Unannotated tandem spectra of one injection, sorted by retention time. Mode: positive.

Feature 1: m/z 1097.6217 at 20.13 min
467.204 2
773.512 1
817.381 1
819.395 12
820.398 4
843.393 4
844.397 2
935.564 1
1095.612 1
1097.619 100

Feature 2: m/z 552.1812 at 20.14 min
355.077 15
467.203 100
468.206 31
469.203 6
550.626 22

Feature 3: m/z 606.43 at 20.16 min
547.268 100
548.271 25
606.424 34

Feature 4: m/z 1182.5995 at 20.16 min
467.203 20
468.208 5
819.391 6
1097.618 100
1098.622 70
1099.617 8

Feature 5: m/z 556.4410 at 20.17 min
57.070 18
71.086 23
73.065 6
85.101 18
89.060 100
97.101 6
111.117 5
117.091 8
133.086 70
177.111 24

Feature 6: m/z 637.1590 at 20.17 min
226.950 6
355.078 11
467.203 100
468.206 25
635.127 29

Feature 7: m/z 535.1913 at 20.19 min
73.029 4
355.078 14
467.203 100
468.206 27

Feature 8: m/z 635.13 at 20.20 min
90.977 3
107.967 4
158.964 6
226.950 33
243.941 6
355.077 6
467.203 59
468.205 5
483.176 3
635.127 100

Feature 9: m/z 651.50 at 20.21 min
107.967 15
226.951 63
243.941 28
327.195 100
328.198 18
397.273 90
398.277 24
467.204 16
649.445 55
651.502 50

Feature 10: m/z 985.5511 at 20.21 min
467.203 12
543.183 5
602.198 37
603.201 17
643.203 17
644.205 7
675.227 100
676.230 50
677.228 8
707.253 7

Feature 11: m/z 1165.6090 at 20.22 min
467.202 29
468.205 6
623.173 4
819.395 10
843.394 5
1097.619 100
1098.622 60
1099.620 7

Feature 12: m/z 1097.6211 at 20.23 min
467.203 2
773.516 1
817.380 1
819.394 12
820.398 5
843.394 4
844.398 2
935.569 2
936.568 1
1097.618 100

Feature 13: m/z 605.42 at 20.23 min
467.203 16
468.206 14
469.198 4
547.268 100
605.420 44

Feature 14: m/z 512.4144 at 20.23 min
57.071 14
71.086 20
73.065 6
85.101 18
89.060 100
99.117 6
133.086 71
177.112 19
327.201 6
469.204 9

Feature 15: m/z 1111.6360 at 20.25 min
467.203 17
468.205 4
831.396 6
832.400 3
833.411 10
834.416 3
857.411 4
858.411 2
1109.617 13
1111.634 100

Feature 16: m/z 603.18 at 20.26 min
355.078 12
467.203 100
468.206 25
601.461 5

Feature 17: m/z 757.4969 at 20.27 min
89.060 5
195.002 100
467.203 27
468.205 7
563.502 11
564.502 4
755.594 7
757.493 4

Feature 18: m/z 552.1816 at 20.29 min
355.078 12
467.203 100
468.206 29
469.204 6
550.626 19

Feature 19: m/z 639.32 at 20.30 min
467.203 20
468.206 14
535.268 13
552.271 31
553.275 12
566.287 14
579.270 18
580.263 10
621.267 16
639.312 100

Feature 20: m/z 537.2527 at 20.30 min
89.060 5
133.085 4
223.063 4
299.060 8
355.078 10
467.203 53
468.206 34
469.203 13
535.300 9
537.249 100

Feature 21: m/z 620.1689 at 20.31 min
73.027 23
73.032 7
89.058 7
133.083 7
355.078 14
467.203 100
468.206 27
469.204 5
479.371 14
545.237 6

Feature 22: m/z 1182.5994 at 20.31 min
467.203 24
468.205 7
819.394 6
1097.618 100
1098.621 67
1099.624 6
1112.632 6
1113.639 4

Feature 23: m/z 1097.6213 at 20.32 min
467.202 2
773.516 1
817.378 1
819.395 11
820.397 4
843.393 4
844.398 2
935.567 2
936.573 1
1097.618 100

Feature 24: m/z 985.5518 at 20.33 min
467.203 7
543.184 6
602.198 33
603.202 16
643.203 16
644.205 7
675.227 100
676.230 47
677.227 7
707.253 7

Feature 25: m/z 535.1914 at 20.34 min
355.078 12
467.203 100
468.206 27

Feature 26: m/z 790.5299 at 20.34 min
249.148 21
267.158 62
268.161 9
313.272 100
314.276 20
323.184 19
467.203 24
561.413 83
562.416 35
593.437 11

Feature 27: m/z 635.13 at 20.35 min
90.977 9
107.967 8
158.964 12
226.951 62
243.941 8
355.078 11
467.203 100
468.206 10
633.423 10
635.128 68

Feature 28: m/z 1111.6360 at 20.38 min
467.203 10
468.208 1
831.393 3
832.400 2
833.409 13
834.414 4
857.410 5
858.414 2
1109.617 6
1111.634 100

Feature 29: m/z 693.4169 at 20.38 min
226.950 2
270.314 4
355.078 2
413.177 15
414.178 3
467.203 16
468.206 2
521.307 14
522.309 4
693.414 100

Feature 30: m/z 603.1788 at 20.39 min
355.078 12
467.203 100
468.206 26
601.455 5

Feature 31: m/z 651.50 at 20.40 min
158.964 11
226.951 60
243.941 24
309.278 25
327.195 100
328.198 20
397.273 90
398.277 18
467.204 14
651.502 43

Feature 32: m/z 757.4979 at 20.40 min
89.060 4
195.002 100
467.203 30
468.206 10
469.204 4
563.501 11
564.505 4
585.483 4
755.597 8

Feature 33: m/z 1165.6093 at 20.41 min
467.203 29
468.207 7
623.172 5
819.395 10
843.398 6
1097.619 100
1098.622 69
1099.623 6

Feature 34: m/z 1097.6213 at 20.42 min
467.203 2
773.509 1
819.395 13
820.399 5
843.393 5
844.398 2
935.562 2
936.568 1
1095.614 1
1097.619 100

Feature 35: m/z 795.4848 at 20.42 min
195.003 3
198.974 2
321.166 28
322.169 4
467.202 2
497.306 6
498.310 2
539.245 4
633.431 2
795.482 100

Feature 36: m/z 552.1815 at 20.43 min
355.078 12
467.203 100
468.206 29
469.205 6
550.626 18

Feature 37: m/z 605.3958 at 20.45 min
95.085 5
355.079 14
467.203 89
468.206 54
469.203 26
499.312 7
513.333 20
547.269 21
603.433 5
605.393 100

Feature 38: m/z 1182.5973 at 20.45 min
467.203 27
468.207 7
1097.619 100
1098.622 62
1099.626 6
1112.638 12
1113.637 8

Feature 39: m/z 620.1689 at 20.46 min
73.027 25
73.032 8
89.058 6
133.083 7
355.079 12
467.203 100
468.206 27
469.204 4
479.371 12
480.375 5

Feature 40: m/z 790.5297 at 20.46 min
249.147 24
267.158 57
268.161 8
313.272 100
314.275 19
323.183 20
467.203 17
561.412 79
562.416 31
593.437 12

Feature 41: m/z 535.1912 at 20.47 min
355.078 13
467.203 100
468.206 23

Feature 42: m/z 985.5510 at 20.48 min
467.203 10
557.202 7
602.198 36
603.201 16
643.203 16
644.205 8
675.227 100
676.230 51
677.229 7
707.254 7

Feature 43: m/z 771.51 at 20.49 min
195.002 100
226.950 11
313.272 4
467.203 41
577.517 8
578.519 5

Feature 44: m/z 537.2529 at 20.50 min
89.060 5
133.086 6
239.148 5
299.061 4
355.078 11
467.203 59
468.206 33
469.203 13
535.301 16
537.250 100

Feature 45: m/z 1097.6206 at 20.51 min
467.203 3
773.515 1
817.378 1
819.394 12
820.396 5
843.394 4
844.395 2
935.563 3
936.563 1
1097.618 100

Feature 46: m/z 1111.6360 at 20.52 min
467.203 6
773.512 1
831.397 2
832.400 1
833.410 13
834.414 4
857.410 5
858.412 2
1109.616 2
1111.634 100

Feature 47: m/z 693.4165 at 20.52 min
270.314 1
337.272 1
413.176 18
414.180 3
467.202 5
468.204 1
521.306 10
522.310 3
693.414 100

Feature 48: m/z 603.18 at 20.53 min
355.078 12
467.203 100
468.206 27
601.461 4

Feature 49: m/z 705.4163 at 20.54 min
260.109 18
261.131 25
311.294 9
361.102 5
425.177 18
467.203 70
468.207 21
469.206 5
521.306 10
705.412 100

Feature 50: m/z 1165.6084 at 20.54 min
467.203 25
468.206 5
819.395 11
843.395 5
1097.619 100
1098.622 66
1099.626 6

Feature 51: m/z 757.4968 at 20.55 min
89.060 6
195.002 100
467.203 32
468.206 9
563.500 11
755.591 7
757.498 4

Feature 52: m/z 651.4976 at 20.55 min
158.963 16
226.951 71
243.941 26
327.195 100
328.199 16
397.273 87
398.276 17
467.203 17
579.256 26
651.500 46

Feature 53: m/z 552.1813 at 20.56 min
355.078 13
467.203 100
468.206 31
469.205 6
550.626 22

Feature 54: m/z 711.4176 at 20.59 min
89.060 7
373.100 8
389.130 15
401.093 10
415.109 17
433.120 100
434.123 18
435.133 8
467.203 8
711.422 7

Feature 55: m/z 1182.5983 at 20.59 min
467.203 24
468.208 4
819.392 4
1097.619 100
1098.623 62
1099.625 7
1112.636 25
1113.640 18
1114.644 6

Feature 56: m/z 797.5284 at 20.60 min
73.029 6
195.002 100
321.166 11
467.203 13
603.533 9
625.515 4
795.479 24

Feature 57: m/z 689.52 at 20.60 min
229.142 12
255.159 5
311.257 9
337.272 9
467.203 72
468.206 22
469.206 6
491.371 11
492.374 5
689.516 100

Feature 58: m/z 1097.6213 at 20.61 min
467.203 2
773.506 1
774.518 1
817.379 1
819.395 12
820.400 4
843.396 4
844.398 2
935.565 2
1097.619 100

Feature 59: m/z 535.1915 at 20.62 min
89.060 4
133.085 5
355.078 14
467.203 100
468.206 25

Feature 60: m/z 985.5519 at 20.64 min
467.203 18
543.181 6
557.203 7
602.198 38
603.200 19
643.203 19
644.208 8
675.227 100
676.230 54
677.224 8

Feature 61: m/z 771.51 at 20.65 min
195.002 100
226.951 18
467.203 33
577.517 10
578.521 4

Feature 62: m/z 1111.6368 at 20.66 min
467.203 2
523.161 1
773.515 1
831.390 1
833.410 13
834.415 5
857.410 5
858.413 2
1109.618 1
1111.634 100

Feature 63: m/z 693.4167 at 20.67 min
259.153 8
311.256 15
312.260 5
439.192 4
467.203 12
495.289 18
495.364 6
496.293 5
496.367 3
693.413 100

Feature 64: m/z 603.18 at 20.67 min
355.079 12
467.203 100
468.206 25
601.459 4

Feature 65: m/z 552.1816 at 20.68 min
355.078 14
467.203 100
468.206 32
469.207 7
550.626 26

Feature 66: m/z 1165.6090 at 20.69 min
467.203 19
623.172 4
819.393 9
843.396 6
1097.619 100
1098.622 66
1099.626 6

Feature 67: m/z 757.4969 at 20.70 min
89.060 5
195.002 100
467.203 26
468.206 7
563.500 11
564.504 5
755.595 8
757.499 4

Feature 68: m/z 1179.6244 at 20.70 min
467.203 14
833.409 11
1111.634 100
1112.637 70
1113.637 8

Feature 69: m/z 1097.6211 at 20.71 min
467.203 2
773.515 1
819.394 12
820.396 5
843.393 5
844.393 2
935.567 2
936.565 1
1095.604 1
1097.618 100

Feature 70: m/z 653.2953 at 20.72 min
226.951 71
243.941 30
327.195 54
397.273 41
535.269 35
579.258 100
580.261 41
594.280 45
621.268 34
653.293 78

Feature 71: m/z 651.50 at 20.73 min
226.950 100
243.941 49
327.195 100
397.273 85
535.269 29
579.257 81
593.273 28
594.281 43
621.267 32
651.500 42

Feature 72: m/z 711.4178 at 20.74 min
89.060 9
133.086 6
226.951 6
373.099 7
389.130 15
415.109 17
433.120 100
434.124 19
467.202 8
711.416 7

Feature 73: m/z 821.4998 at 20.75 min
198.974 67
226.950 29
243.940 24
321.166 100
467.204 37
474.165 18
523.321 20
539.244 16
753.557 32
819.495 23

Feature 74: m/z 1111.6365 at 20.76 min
467.202 2
523.162 1
773.516 2
774.516 1
831.400 1
833.410 13
834.414 5
857.408 5
858.415 2
1111.634 100

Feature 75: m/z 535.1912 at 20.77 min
73.029 4
89.060 5
133.086 6
239.148 5
355.078 13
467.203 100
468.206 25

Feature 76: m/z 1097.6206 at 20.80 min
467.204 2
773.516 1
819.395 13
820.398 4
843.395 4
844.397 2
935.568 2
936.568 1
1095.605 1
1097.619 100

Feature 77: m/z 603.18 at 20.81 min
226.951 5
355.078 12
467.203 100
468.207 23
601.460 7

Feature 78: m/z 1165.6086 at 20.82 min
467.204 11
623.175 4
819.395 10
843.396 5
1097.619 100
1098.622 67
1099.633 5

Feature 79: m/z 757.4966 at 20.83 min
195.002 100
467.203 22
468.206 7
563.502 11
564.505 4
755.595 9
757.497 5

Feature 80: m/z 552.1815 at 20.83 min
107.967 5
243.941 4
355.077 13
467.203 100
468.206 31
469.203 6
483.182 4
550.626 30

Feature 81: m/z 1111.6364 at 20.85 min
467.203 1
523.164 1
773.515 2
774.519 1
831.392 1
833.410 13
834.415 5
857.411 5
858.418 2
1111.634 100

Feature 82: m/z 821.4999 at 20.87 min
198.974 66
226.951 40
243.940 35
321.166 100
467.203 50
523.323 22
524.203 15
539.243 19
753.557 29
819.499 21

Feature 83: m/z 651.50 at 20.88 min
90.977 11
158.963 19
226.951 100
243.941 41
327.195 46
328.199 9
397.273 46
398.277 9
579.258 12
651.500 27

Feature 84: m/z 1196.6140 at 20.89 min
467.203 13
833.404 6
1111.634 100
1112.637 66
1113.641 5

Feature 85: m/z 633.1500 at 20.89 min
90.977 8
119.085 4
145.101 4
158.963 16
226.950 100
243.941 6
362.924 6
633.147 61

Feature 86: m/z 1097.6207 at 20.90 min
467.203 2
773.515 2
817.377 1
819.394 13
820.397 5
843.396 4
844.399 2
935.564 2
936.568 1
1097.618 100

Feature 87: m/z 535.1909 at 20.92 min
89.060 6
133.085 6
226.950 5
239.148 5
355.078 12
467.203 100
468.206 29

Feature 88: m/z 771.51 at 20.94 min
89.060 8
133.086 6
158.963 5
195.002 100
226.951 56
243.941 5
362.924 9
467.203 21
577.516 10
578.521 5

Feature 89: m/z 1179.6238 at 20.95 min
833.411 11
857.411 4
1111.634 100
1112.638 64
1113.638 6

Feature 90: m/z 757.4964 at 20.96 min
195.002 100
467.203 21
468.206 5
563.500 11
755.599 5
757.504 5

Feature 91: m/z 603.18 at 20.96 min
226.951 9
243.941 6
355.078 13
467.203 100
468.206 24
601.463 12

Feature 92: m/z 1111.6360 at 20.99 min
467.205 1
773.515 1
774.519 1
831.397 1
833.409 14
834.412 5
857.410 5
858.407 2
1111.634 100

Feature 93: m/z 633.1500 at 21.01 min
90.977 7
158.963 16
226.951 100
362.924 5
633.147 53

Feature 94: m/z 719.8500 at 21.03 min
90.977 7
107.967 4
158.963 11
226.951 100
242.924 4
243.941 41
311.928 4
362.925 6
379.915 5
397.273 10

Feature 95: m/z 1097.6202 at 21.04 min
467.204 1
773.513 1
774.517 1
819.395 13
820.397 4
843.394 5
844.398 2
935.564 2
936.567 1
1097.619 100

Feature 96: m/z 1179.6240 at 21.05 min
833.410 10
857.408 5
1111.634 100
1112.637 65
1113.637 7

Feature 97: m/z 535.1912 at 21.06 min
89.060 5
107.967 6
133.085 5
158.964 6
226.951 9
239.148 6
243.940 5
355.078 14
467.203 100
468.206 26

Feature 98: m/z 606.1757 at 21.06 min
226.951 12
403.242 14
463.141 27
464.144 7
468.206 17
469.205 13
491.136 19
492.137 8
519.130 6
606.175 100

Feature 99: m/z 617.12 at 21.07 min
90.977 10
107.967 21
158.963 18
175.954 10
226.951 33
243.940 50
260.930 6
467.201 7
615.450 5
617.116 100

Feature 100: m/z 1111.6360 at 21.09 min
226.951 1
430.911 1
467.201 1
523.161 1
773.515 1
833.411 14
834.414 6
857.410 5
858.417 2
1111.634 100

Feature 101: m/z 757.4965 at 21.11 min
195.002 100
467.203 13
563.501 10
564.504 5
757.505 4

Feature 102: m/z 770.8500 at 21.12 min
90.977 4
158.963 7
195.002 58
226.951 100
243.941 4
294.937 6
362.925 19
577.516 6

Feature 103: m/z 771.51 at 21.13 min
90.977 4
158.963 9
195.002 53
226.951 100
227.954 4
294.938 6
362.925 17
467.203 5
577.516 5

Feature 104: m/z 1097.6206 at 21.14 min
467.204 1
773.508 2
817.380 1
819.394 12
820.398 4
843.394 5
844.394 2
935.567 1
936.570 1
1097.618 100

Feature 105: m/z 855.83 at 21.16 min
90.977 5
158.963 7
226.950 100
242.924 6
243.941 30
294.937 6
311.928 11
362.925 21
379.915 15
447.901 9

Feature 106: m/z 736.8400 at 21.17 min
90.977 8
107.967 9
158.963 15
226.950 100
242.924 8
243.941 73
259.914 7
311.928 7
379.915 6
563.501 7

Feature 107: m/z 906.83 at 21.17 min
90.976 4
158.963 5
226.951 100
294.937 10
362.925 51
430.912 20

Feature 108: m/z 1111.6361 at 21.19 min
226.950 5
362.924 6
430.912 6
498.903 1
773.519 2
833.411 13
834.414 5
857.409 5
858.414 2
1111.634 100

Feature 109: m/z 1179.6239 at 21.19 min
226.950 9
362.924 13
430.912 16
833.410 11
857.411 5
1111.634 100
1112.637 67
1113.636 6

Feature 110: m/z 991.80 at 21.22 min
226.950 100
242.924 23
243.941 24
294.937 11
311.928 12
362.925 50
378.899 14
379.915 29
430.912 24
447.902 30

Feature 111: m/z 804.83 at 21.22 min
90.976 12
158.963 17
198.973 58
226.950 100
242.924 27
243.941 48
259.915 18
311.927 7
362.924 7
379.915 11

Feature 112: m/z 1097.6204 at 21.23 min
509.146 1
773.510 1
817.380 1
819.395 12
820.397 5
843.395 5
844.396 2
935.565 2
936.571 1
1097.618 100

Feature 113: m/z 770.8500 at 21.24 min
90.977 5
158.963 7
195.002 56
226.950 100
294.937 6
362.924 18
577.516 5

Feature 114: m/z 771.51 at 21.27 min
89.060 5
158.963 6
195.002 100
226.951 81
294.938 6
362.925 13
577.516 9
578.520 4

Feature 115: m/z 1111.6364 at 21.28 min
523.162 1
773.513 2
774.522 1
833.410 13
834.411 5
857.412 4
858.411 2
1111.634 100

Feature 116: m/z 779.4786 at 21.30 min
95.085 5
198.973 100
206.017 5
216.984 5
589.517 17
590.520 8
591.532 35
777.572 13
779.474 60

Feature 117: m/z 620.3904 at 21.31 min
73.027 12
73.032 5
109.099 12
173.114 13
352.150 5
467.203 9
479.371 100
480.374 33

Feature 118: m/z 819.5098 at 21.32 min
198.973 100
216.984 6
467.204 13
515.271 6
537.255 5
819.507 60

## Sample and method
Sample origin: Nostoc punctiforme
Instrument: Q Exactive
Preparation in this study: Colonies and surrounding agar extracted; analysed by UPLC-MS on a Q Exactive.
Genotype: wild type
Extract: colony and surrounding agar
Strain: ATCC 29133 (PCC 73102)
Data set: Nostoc punctiforme ATCC 29133
